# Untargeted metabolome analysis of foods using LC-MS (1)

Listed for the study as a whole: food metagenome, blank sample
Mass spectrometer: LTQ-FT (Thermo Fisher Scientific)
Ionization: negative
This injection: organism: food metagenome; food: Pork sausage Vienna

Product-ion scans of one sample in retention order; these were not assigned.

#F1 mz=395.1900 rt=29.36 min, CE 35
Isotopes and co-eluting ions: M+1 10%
207.034 (4.6); 248.987 (4.1); 266.085 (7.8); 271.798 (3.3); 282.001 (6.9); 305.206 (3.9); 337.115 (8.9); 345.240 (3.8); 349.249 (100.0); 351.176 (5.9)

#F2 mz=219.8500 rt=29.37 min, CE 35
146.877 (3.3); 160.981 (4.0); 172.918 (9.0); 174.995 (15.2); 201.869 (100.0); 202.949 (4.5); 204.951 (5.3)

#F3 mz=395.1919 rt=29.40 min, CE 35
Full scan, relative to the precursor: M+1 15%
255.174 (4.9); 311.006 (3.5); 314.700 (5.7); 321.074 (4.0); 349.164 (100.0); 351.046 (3.7); 359.082 (12.3); 377.057 (13.7)

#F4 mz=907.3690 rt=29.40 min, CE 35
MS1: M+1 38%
793.158 (7.2); 871.409 (3.0); 873.444 (12.8); 889.268 (13.0); 890.364 (100.0)

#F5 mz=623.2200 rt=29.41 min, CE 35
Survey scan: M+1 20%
414.368 (4.0); 461.278 (100.0); 462.431 (4.9); 477.284 (4.6); 532.874 (7.2); 548.745 (3.1); 565.952 (5.5); 577.087 (4.5); 605.356 (10.8)

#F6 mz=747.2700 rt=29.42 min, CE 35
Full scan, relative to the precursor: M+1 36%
485.278 (3.6); 583.321 (6.7); 597.242 (3.1); 711.236 (5.2); 729.325 (100.0)

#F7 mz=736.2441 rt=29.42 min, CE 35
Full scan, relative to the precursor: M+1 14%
440.138 (3.4); 688.429 (4.7); 700.469 (6.8); 706.181 (3.7); 709.656 (5.1); 718.378 (100.0)

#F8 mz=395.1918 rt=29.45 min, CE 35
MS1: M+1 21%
233.044 (7.9); 349.327 (100.0); 351.019 (4.1); 372.062 (3.8); 377.066 (4.2)

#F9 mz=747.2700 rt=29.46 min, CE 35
582.659 (3.5); 701.575 (3.1); 711.221 (8.5); 729.297 (100.0)

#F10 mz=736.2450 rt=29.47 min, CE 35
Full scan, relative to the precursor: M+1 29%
394.098 (4.8); 458.266 (3.5); 569.303 (7.2); 700.336 (14.4); 706.226 (7.7); 718.340 (100.0)

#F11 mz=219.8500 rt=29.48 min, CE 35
133.840 (5.7); 161.920 (4.7); 172.925 (41.0); 174.140 (10.3); 189.026 (4.7); 190.055 (4.3); 201.174 (19.2); 201.831 (100.0); 205.026 (3.4)

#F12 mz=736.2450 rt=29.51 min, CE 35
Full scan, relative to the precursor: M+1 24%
485.325 (3.9); 568.913 (3.8); 688.301 (6.5); 690.523 (4.1); 700.402 (6.7); 718.282 (100.0)

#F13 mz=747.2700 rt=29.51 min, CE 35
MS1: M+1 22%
485.228 (4.7); 600.319 (9.4); 618.470 (3.5); 672.849 (4.8); 711.435 (10.9); 728.841 (9.2); 729.459 (100.0)

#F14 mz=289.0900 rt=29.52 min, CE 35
128.014 (100.0); 171.189 (12.2); 186.037 (3.4); 215.044 (16.5); 222.003 (29.0); 243.026 (9.4); 251.900 (4.0); 252.965 (6.6); 254.125 (3.6); 255.197 (32.6); 259.271 (14.1); 271.120 (47.0); 273.292 (4.9)

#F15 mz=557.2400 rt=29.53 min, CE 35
188.838 (3.7); 311.175 (4.5); 360.096 (3.7); 425.156 (9.1); 436.305 (3.1); 460.948 (20.3); 467.183 (8.1); 468.532 (3.7); 472.481 (7.8); 489.307 (5.6); 495.384 (5.4); 511.369 (100.0); 518.891 (12.9); 520.826 (7.7); 539.458 (25.9); 540.594 (5.2); 548.265 (4.8)

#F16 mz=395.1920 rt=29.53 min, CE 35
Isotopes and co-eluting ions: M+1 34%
158.818 (24.2); 173.941 (15.8); 183.887 (27.4); 198.957 (11.6); 245.902 (10.8); 247.958 (12.1); 256.149 (14.9); 264.102 (18.3); 267.208 (8.2); 291.242 (25.8); 306.183 (45.8); 311.873 (12.4); 321.377 (28.0); 334.063 (49.3); 339.047 (16.6); 350.201 (100.0); 358.196 (27.2); 359.327 (75.5); 360.094 (34.2); 378.073 (93.9); 378.957 (22.4)

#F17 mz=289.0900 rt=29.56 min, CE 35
127.965 (100.0); 150.046 (4.3); 159.851 (4.6); 168.049 (4.0); 171.196 (4.9); 215.065 (5.9); 222.182 (12.7); 231.219 (5.3); 244.973 (5.5); 246.102 (4.9); 251.975 (3.3); 254.070 (7.0); 255.027 (31.8); 271.154 (43.2)

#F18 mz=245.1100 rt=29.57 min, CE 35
130.073 (3.7); 201.201 (4.0); 227.080 (100.0)

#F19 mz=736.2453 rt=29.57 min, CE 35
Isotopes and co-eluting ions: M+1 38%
372.219 (4.6); 486.466 (3.7); 494.183 (6.2); 608.500 (3.6); 693.360 (4.1); 701.293 (13.8); 707.352 (6.1); 718.763 (67.8); 719.463 (100.0); 728.468 (3.3)

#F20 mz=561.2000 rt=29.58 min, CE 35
360.825 (21.2); 372.293 (6.0); 416.062 (3.3); 434.148 (12.7); 445.391 (15.9); 457.339 (4.3); 463.314 (14.3); 467.375 (11.2); 469.067 (8.5); 472.150 (5.5); 473.006 (13.1); 475.034 (11.1); 478.700 (12.1); 482.382 (7.5); 483.159 (4.4); 487.043 (17.3); 508.591 (6.9); 515.103 (22.8); 516.387 (11.0); 525.086 (9.7); 526.173 (5.7); 529.525 (10.9); 542.553 (100.0); 543.422 (26.9)

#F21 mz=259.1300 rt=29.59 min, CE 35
128.008 (8.1); 129.985 (3.8); 241.094 (100.0)

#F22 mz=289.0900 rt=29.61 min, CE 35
127.971 (100.0); 167.960 (5.0); 171.198 (5.3); 215.122 (10.7); 222.175 (12.6); 252.952 (5.4); 255.130 (12.8); 259.136 (3.6); 271.112 (49.3)

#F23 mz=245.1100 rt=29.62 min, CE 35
130.002 (3.2); 227.157 (100.0)

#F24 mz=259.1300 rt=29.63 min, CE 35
128.031 (7.1); 130.036 (3.6); 174.048 (3.9); 241.090 (100.0)

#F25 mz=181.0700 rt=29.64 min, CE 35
70.927 (5.3); 84.916 (6.2); 88.910 (25.9); 97.083 (7.5); 102.878 (4.6); 112.970 (25.2); 114.921 (8.6); 118.954 (48.5); 131.058 (10.4); 136.907 (16.7); 143.026 (10.8); 148.902 (17.4); 161.078 (15.0); 163.033 (100.0)

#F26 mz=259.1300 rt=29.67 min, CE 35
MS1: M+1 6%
128.035 (5.7); 130.048 (3.7); 241.171 (100.0)

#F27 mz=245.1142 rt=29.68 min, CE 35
227.145 (100.0)

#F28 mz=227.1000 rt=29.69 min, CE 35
114.026 (3.3); 129.953 (3.2); 183.135 (14.2); 209.085 (4.9); 209.999 (100.0)

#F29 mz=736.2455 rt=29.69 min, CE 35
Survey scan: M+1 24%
705.893 (8.3); 707.312 (5.2); 718.103 (6.3); 719.249 (100.0)

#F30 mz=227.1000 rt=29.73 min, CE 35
114.004 (5.2); 183.134 (13.4); 210.059 (100.0)

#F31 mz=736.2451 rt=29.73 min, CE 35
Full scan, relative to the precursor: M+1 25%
446.966 (4.1); 459.419 (5.8); 468.440 (4.6); 488.489 (3.8); 503.291 (7.3); 570.385 (7.2); 653.774 (3.0); 689.225 (5.7); 701.366 (7.5); 710.357 (7.5); 718.406 (20.9); 719.321 (100.0)

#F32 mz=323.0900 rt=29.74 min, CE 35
114.024 (11.0); 161.047 (5.0); 173.970 (100.0); 203.067 (4.5); 263.112 (35.8); 276.734 (4.2); 278.981 (9.6); 305.114 (4.8)

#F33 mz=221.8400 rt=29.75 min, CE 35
100.875 (4.2); 110.938 (8.4); 114.064 (3.8); 119.963 (4.7); 121.108 (6.7); 131.057 (13.3); 132.894 (4.4); 134.912 (3.3); 136.028 (8.2); 150.063 (3.4); 160.055 (4.4); 161.006 (5.4); 162.039 (3.3); 163.116 (9.3); 166.119 (3.4); 176.827 (12.0); 179.192 (6.6); 185.012 (7.1); 185.969 (5.5); 186.869 (5.3); 188.139 (4.2); 191.053 (10.7); 192.073 (13.2); 194.189 (13.5); 203.232 (53.1); 203.939 (100.0); 206.126 (7.3)

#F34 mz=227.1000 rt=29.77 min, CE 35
114.050 (5.7); 183.136 (15.1); 209.983 (100.0)

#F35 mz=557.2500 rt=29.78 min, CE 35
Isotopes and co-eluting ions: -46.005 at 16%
230.234 (3.7); 261.107 (4.2); 311.170 (43.0); 359.363 (7.6); 360.201 (6.8); 461.152 (6.4); 467.268 (8.0); 471.774 (3.9); 472.714 (5.9); 496.432 (4.6); 511.423 (100.0); 512.316 (9.5); 520.875 (16.1); 538.190 (5.2); 539.118 (15.0)

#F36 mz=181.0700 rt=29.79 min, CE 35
58.940 (11.6); 71.010 (7.2); 72.951 (8.7); 86.975 (3.5); 88.906 (48.2); 97.023 (6.1); 100.938 (72.5); 102.998 (11.2); 112.954 (25.2); 118.879 (36.8); 124.990 (5.5); 130.853 (14.5); 136.914 (21.4); 142.911 (20.7); 148.854 (10.9); 160.877 (8.3); 163.099 (100.0); 164.097 (3.3)

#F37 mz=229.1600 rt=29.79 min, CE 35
116.003 (42.8); 185.155 (100.0); 208.982 (3.9); 211.126 (12.2); 212.123 (5.7)

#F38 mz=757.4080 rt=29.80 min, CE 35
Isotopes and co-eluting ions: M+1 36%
314.129 (7.8); 398.065 (5.7); 457.252 (10.1); 542.143 (4.3); 553.641 (6.1); 592.233 (9.1); 595.246 (5.1); 603.961 (3.3); 610.052 (6.8); 624.360 (5.5); 652.649 (50.4); 670.739 (13.1); 685.263 (4.5); 692.938 (8.0); 694.164 (4.8); 695.565 (14.4); 711.125 (3.4); 713.501 (6.4); 715.845 (4.0); 721.661 (3.4); 727.372 (26.5); 728.473 (7.7); 739.545 (100.0); 740.518 (3.6); 747.979 (8.3)

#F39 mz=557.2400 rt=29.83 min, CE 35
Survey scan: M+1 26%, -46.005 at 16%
241.191 (3.3); 267.191 (6.6); 288.038 (7.9); 311.060 (20.5); 326.064 (4.0); 344.279 (3.4); 368.193 (3.9); 440.922 (6.3); 467.311 (3.9); 482.406 (6.7); 511.378 (100.0); 513.111 (8.1); 521.153 (5.8); 522.457 (5.2); 525.285 (4.2); 526.406 (25.8); 527.558 (5.3); 533.911 (3.3); 534.549 (7.3); 538.082 (50.0); 539.220 (5.7); 539.991 (7.8)

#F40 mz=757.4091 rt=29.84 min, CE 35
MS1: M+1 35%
371.143 (7.0); 397.298 (10.6); 441.335 (15.9); 450.368 (3.9); 467.268 (14.9); 513.101 (11.5); 571.517 (3.2); 582.308 (3.2); 598.846 (3.0); 608.440 (11.3); 611.520 (5.4); 626.803 (22.6); 627.879 (20.7); 640.902 (3.7); 645.720 (7.1); 652.471 (15.2); 693.345 (7.2); 705.126 (4.1); 709.372 (19.8); 711.096 (4.7); 713.478 (24.3); 721.760 (6.8); 727.285 (16.1); 739.479 (100.0); 740.500 (6.6); 747.805 (6.5)

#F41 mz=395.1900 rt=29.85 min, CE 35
131.110 (13.3); 137.946 (5.4); 153.895 (9.5); 157.001 (28.0); 174.039 (65.1); 202.122 (8.2); 251.195 (56.2); 259.088 (36.2); 264.242 (11.8); 267.224 (33.3); 283.034 (33.0); 297.317 (45.7); 303.282 (50.1); 308.068 (15.5); 311.125 (54.8); 326.755 (44.4); 329.056 (40.7); 335.310 (62.6); 337.327 (41.1); 348.716 (20.5); 349.406 (88.8); 351.251 (57.1); 356.776 (9.3); 360.113 (13.4); 377.141 (100.0)

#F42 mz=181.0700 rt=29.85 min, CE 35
58.971 (9.2); 70.962 (14.8); 72.923 (14.6); 86.982 (11.5); 90.957 (4.2); 94.870 (4.0); 97.053 (5.0); 100.920 (79.0); 112.979 (19.3); 114.961 (11.7); 118.894 (50.7); 131.022 (21.3); 136.990 (11.0); 143.004 (21.0); 148.904 (24.0); 161.059 (18.7); 163.018 (100.0)

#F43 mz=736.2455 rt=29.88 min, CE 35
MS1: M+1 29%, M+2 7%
706.298 (4.4); 718.264 (100.0)

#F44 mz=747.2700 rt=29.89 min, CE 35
485.230 (9.4); 600.274 (3.4); 711.124 (4.1); 729.352 (100.0)

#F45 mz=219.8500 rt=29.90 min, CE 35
88.930 (6.9); 120.082 (3.4); 173.012 (14.0); 173.862 (3.7); 176.077 (6.2); 190.036 (27.9); 191.841 (7.1); 200.011 (9.8); 200.953 (5.6); 201.968 (100.0); 202.997 (4.1); 204.918 (8.4)

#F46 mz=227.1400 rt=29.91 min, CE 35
114.022 (9.0); 183.177 (17.4); 210.027 (100.0)

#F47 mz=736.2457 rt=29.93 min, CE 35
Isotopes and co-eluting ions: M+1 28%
688.378 (4.7); 700.194 (5.6); 718.228 (100.0)

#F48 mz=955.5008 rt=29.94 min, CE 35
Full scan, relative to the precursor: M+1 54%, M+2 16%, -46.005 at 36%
398.992 (20.2); 629.436 (56.1); 666.076 (25.4); 704.319 (6.7); 709.946 (21.0); 807.407 (16.6); 819.152 (65.9); 864.720 (86.0); 889.859 (18.6); 905.491 (55.2); 906.828 (18.5); 908.942 (19.5); 911.411 (24.1); 924.029 (69.1); 925.349 (21.4); 932.982 (39.5); 935.480 (40.4); 936.669 (18.4); 937.297 (100.0)

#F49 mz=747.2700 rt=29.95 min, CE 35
600.282 (4.6); 729.344 (100.0)

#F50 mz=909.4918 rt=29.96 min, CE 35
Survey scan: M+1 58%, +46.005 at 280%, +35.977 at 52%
347.168 (12.0); 405.250 (8.7); 462.470 (3.5); 503.324 (3.6); 515.374 (9.8); 558.366 (8.7); 559.504 (4.8); 583.357 (7.0); 600.454 (57.7); 612.508 (27.0); 656.559 (4.9); 688.544 (3.3); 753.446 (8.1); 823.520 (14.3); 848.708 (3.8); 865.677 (51.8); 866.925 (3.4); 867.548 (100.0); 868.523 (5.0); 891.490 (8.5); 892.524 (53.0)

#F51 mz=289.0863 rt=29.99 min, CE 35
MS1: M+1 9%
127.970 (100.0); 159.995 (3.8); 171.131 (5.4); 215.097 (12.5); 222.162 (7.5); 243.060 (3.2); 253.048 (3.5); 255.091 (7.6); 271.125 (42.3)
